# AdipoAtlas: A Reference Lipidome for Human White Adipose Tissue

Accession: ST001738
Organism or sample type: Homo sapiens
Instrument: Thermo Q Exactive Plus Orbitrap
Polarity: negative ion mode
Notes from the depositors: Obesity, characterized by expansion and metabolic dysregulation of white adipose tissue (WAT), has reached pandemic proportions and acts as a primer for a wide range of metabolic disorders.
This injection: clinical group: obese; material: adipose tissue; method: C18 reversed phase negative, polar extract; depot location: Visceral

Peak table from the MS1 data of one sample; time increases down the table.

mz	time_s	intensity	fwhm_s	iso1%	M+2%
669.623	1285	3.6e4	10	-	-
849.661	1286	5.7e4	14	47	-
799.666	1288	5.1e4	6	50	-
995.665	1289	2.6e5	18	-	-
929.684	1289	8.9e4	18	-	-
668.620	1289	7.3e4	11	-	-
862.699	1289	6.5e4	16	-	-
160.976	1290	1.7e5	5	-	-
1061.774	1290	5.0e4	25	-	-
712.645	1290	4.2e4	11	38	-
1062.777	1293	3.9e4	15	-	-
682.626	1293	1.4e5	11	-	-
970.755	1293	9.4e4	16	-	-
1199.626	1293	5.6e4	22	-	-
205.014	1293	3.8e4	42	-	-
239.059	1294	3.9e4	10	-	-
112.983	1295	3.6e4	6	-	-
670.590	1295	3.2e5	10	48	28
971.759	1295	6.2e4	13	-	-
698.614	1295	4.6e4	10	-	-
748.606	1295	3.8e4	10	-	-
697.609	1298	1.2e5	11	-	-
112.987	1299	6.2e4	7	-	-
216.937	1299	5.5e4	36	-	-
160.976	1300	1.8e5	8	-	-
184.007	1303	2.3e5	296	7	-
695.629	1303	5.4e4	9	-	-
384.874	1303	3.7e4	53	-	-
160.976	1305	1.7e5	2	-	-
678.640	1306	7.5e5	9	-	-
680.646	1306	1.0e5	9	-	-
160.976	1307	1.8e5	2	-	-
157.872	1307	4.2e4	148	-	-
310.931	1307	6.0e5	202	-	-
679.643	1307	3.4e5	9	-	-
668.611	1307	1.6e5	8	50	23
368.889	1307	1.5e5	176	-	-
263.877	1307	1.2e5	180	-	-
576.863	1307	7.4e4	140	-	-
356.887	1307	3.9e4	57	-	-
